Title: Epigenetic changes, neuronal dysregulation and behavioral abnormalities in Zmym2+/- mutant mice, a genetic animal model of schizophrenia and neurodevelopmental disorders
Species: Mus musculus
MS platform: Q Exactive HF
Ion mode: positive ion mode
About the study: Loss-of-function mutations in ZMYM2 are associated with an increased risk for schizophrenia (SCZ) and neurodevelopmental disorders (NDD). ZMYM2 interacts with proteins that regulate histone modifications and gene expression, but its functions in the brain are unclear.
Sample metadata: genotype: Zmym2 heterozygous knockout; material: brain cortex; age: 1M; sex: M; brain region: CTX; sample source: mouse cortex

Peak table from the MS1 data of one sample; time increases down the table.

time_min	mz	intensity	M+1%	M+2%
6.32	219.027	1.2e6	6	8
6.32	187.079	3.3e5	-	-
6.33	244.079	1.5e6	9	-
6.33	196.170	9.2e5	-	-
6.33	128.018	1.8e6	-	-
6.33	504.307	4.5e5	31	-
6.34	101.071	2.6e6	-	-
6.34	165.114	2.1e6	-	-
6.34	182.985	5.1e5	-	-
6.34	221.092	4.3e5	14	12
6.34	198.186	1.5e6	-	-
6.36	480.309	2.2e6	24	-
6.36	198.185	1.6e6	-	-
6.36	245.074	3.8e5	-	-
6.36	125.084	3.1e5	-	-
6.36	137.046	2.6e6	-	-
6.36	198.038	1.5e6	7	-
6.36	291.070	1.2e6	11	-
6.36	194.093	1.1e6	-	-
6.36	365.105	4.4e5	-	-
6.37	111.092	1.2e6	-	-
6.37	156.138	4.3e5	-	-
6.37	114.066	3.6e5	-	-
6.37	265.089	2.8e5	-	-
6.37	102.128	2.7e5	-	-
6.37	204.056	1.1e6	-	-
6.37	87.055	6.2e5	-	-
6.37	74.096	2.9e5	-	-
6.38	159.028	1.6e6	6	-
6.38	307.044	6.0e5	11	-
6.38	266.075	2.8e5	-	-
6.39	116.107	2.4e6	-	-
6.39	159.028	1.3e6	7	-
6.39	194.093	1.0e6	-	-
6.39	182.985	5.2e5	-	-
6.39	132.077	3.8e5	-	-
6.39	175.002	3.1e5	-	-
6.39	125.084	2.8e5	-	-
6.39	128.018	7.1e5	3	-
6.39	147.076	5.1e5	-	-
6.39	74.096	2.8e5	-	-
6.39	231.124	2.5e5	-	-
6.40	112.051	7.3e5	-	-
6.40	145.097	3.8e5	9	-
6.40	118.087	3.8e5	-	-
6.40	103.956	2.6e5	-	-
6.41	454.293	2.2e6	24	3
6.41	100.076	2.0e6	-	-
6.41	165.114	2.0e6	-	-
6.41	160.076	7.0e5	-	-
6.41	87.055	6.9e5	-	-
6.41	182.985	5.6e5	-	-
6.42	125.071	5.8e5	-	-
6.42	306.264	2.9e5	-	-
6.43	125.084	3.3e5	-	-
6.43	207.124	2.7e5	-	-
6.43	194.093	1.1e6	-	-
6.44	116.107	2.8e6	-	-
6.44	160.076	2.1e6	10	-
6.44	100.076	2.1e6	-	-
6.44	165.114	2.1e6	-	-
6.44	177.102	1.0e6	11	-
6.44	196.170	8.9e5	-	-
6.44	148.004	5.8e5	-	-
6.44	148.060	3.6e5	-	-
6.44	118.086	3.3e5	-	-
6.45	87.055	7.2e5	-	-
6.45	111.092	1.5e6	-	-
6.45	74.096	3.2e5	-	-
6.46	97.076	4.5e5	-	-
6.47	116.107	3.1e6	-	-
6.47	159.113	5.8e5	-	-
6.47	87.055	7.0e5	-	-
6.47	130.050	6.9e5	-	-
6.47	182.985	5.3e5	-	-
6.47	125.108	3.8e5	-	-
6.47	118.087	3.5e5	-	-
6.47	125.084	3.5e5	-	-
6.47	181.097	2.9e5	-	-
6.48	148.004	5.5e5	-	-
6.48	141.959	3.6e5	-	-
6.48	100.076	2.1e6	-	-
6.49	125.071	5.5e5	-	-
6.49	199.108	4.0e5	13	-
6.49	125.084	3.2e5	-	-
6.49	293.084	2.8e5	-	-
6.50	116.107	3.0e6	-	-
6.50	165.114	1.8e6	-	-
6.50	182.985	5.5e5	7	5
6.50	111.092	1.5e6	-	-
6.51	100.076	2.1e6	5	-
6.51	130.050	7.0e5	-	-
6.51	87.055	5.8e5	-	-
6.51	247.167	2.5e5	-	-
6.51	74.096	3.4e5	-	-
6.51	151.075	4.7e5	13	-
6.52	125.084	3.2e5	10	-
6.52	104.071	3.6e5	-	-
6.53	151.075	6.0e5	10	-
6.53	87.055	5.5e5	-	-
6.53	168.102	4.3e5	11	-
6.53	287.233	3.9e5	16	-
6.53	158.027	3.3e5	-	-
6.53	116.107	3.1e6	-	-
6.54	100.076	1.9e6	-	-
6.54	182.985	5.1e5	5	-
6.54	87.044	2.4e5	-	-
6.55	116.107	2.8e6	-	-
6.55	230.140	2.5e5	15	-
6.56	182.985	4.2e5	7	-
6.58	790.574	6.2e5	48	-
6.58	100.076	1.5e6	-	-
6.59	100.112	2.3e5	13	-
6.60	184.073	5.8e5	-	-
6.60	331.259	5.5e5	19	-
6.61	766.574	5.7e5	46	-
6.62	188.071	4.9e5	-	-
6.62	86.951	2.3e5	-	-
6.63	184.073	6.8e5	-	-
6.64	188.071	1.1e6	-	-
6.64	288.289	5.8e5	-	-
6.64	89.617	4.1e5	-	-
6.64	794.606	2.6e5	53	-
6.64	89.618	2.4e5	-	-
6.64	796.584	5.2e5	53	-
6.65	86.952	8.7e5	-	-
6.65	205.097	2.6e6	13	-
6.65	227.125	2.2e6	8	-
6.65	289.047	2.6e5	-	-
6.66	126.022	9.3e5	-	-
6.66	448.342	4.3e5	32	-
6.66	86.950	2.5e6	-	-
6.66	87.062	1.2e6	-	-
6.66	195.640	6.7e5	-	-
6.66	792.589	3.9e5	-	-
6.66	195.891	3.3e5	-	-
6.66	115.063	3.2e5	-	-
6.66	87.173	2.9e5	-	-
6.66	195.894	2.4e5	-	-
6.67	86.951	1.5e6	-	-
6.67	780.553	1.4e6	49	-
6.67	87.063	7.2e5	-	-
6.67	195.643	4.8e5	16	-
6.67	87.622	1.4e6	-	-
6.68	100.076	1.2e6	-	-
6.68	87.398	7.0e5	-	-
6.69	768.589	9.1e5	47	10
6.69	428.373	5.9e5	28	-
6.69	101.071	1.9e6	5	-
6.69	100.076	1.2e6	-	-
6.69	84.508	9.8e5	-	-
6.69	744.590	8.1e5	45	-
6.69	87.399	5.0e5	-	-
6.69	87.510	4.0e5	-	-
6.69	87.174	3.2e5	-	-
6.69	87.511	2.4e5	-	-
6.69	778.538	2.3e5	43	-
6.70	87.622	1.8e6	-	-
6.70	87.734	9.0e5	-	-
6.70	197.152	4.9e5	14	-
6.70	197.403	2.3e5	-	-
6.70	785.588	3.4e6	-	-
6.70	87.398	8.4e5	-	-
6.70	87.735	4.9e5	-	-
6.70	197.155	3.3e5	20	-
6.70	136.048	3.0e5	-	-
6.71	426.357	9.5e5	35	6
6.71	87.623	9.4e5	-	-
6.71	772.620	2.5e5	58	-
6.71	754.538	2.4e5	48	-
6.72	774.600	2.1e6	47	14
6.72	146.092	5.0e5	-	-
6.72	764.595	4.2e5	-	-
6.72	772.583	3.5e5	53	-
6.73	760.647	3.2e5	-	-
6.73	84.620	1.7e6	-	-
6.74	84.619	3.1e6	-	-
6.74	190.144	1.9e6	-	-
6.75	140.143	3.0e5	-	-
6.76	84.619	3.1e6	-	-
6.76	84.620	2.1e6	-	-
6.76	190.147	1.4e6	15	-
6.76	190.395	9.0e5	-	-
6.76	190.398	6.3e5	13	-
6.76	761.619	5.4e5	-	-
6.76	190.145	1.9e6	-	-
6.76	84.284	2.8e5	-	-
6.76	84.731	7.5e5	-	-
6.76	84.843	3.2e5	-	-
6.77	81.617	1.8e6	-	-
6.77	747.573	7.3e5	-	-
6.77	84.732	9.5e5	-	-
6.78	748.584	1.1e6	42	-
6.78	81.617	3.4e6	-	-
6.78	746.570	1.4e6	-	-
6.78	100.076	1.1e6	-	-
6.79	81.394	4.7e5	-	-
6.79	730.538	3.8e5	-	-
6.80	184.073	1.4e6	-	-
6.80	81.393	6.3e5	-	-
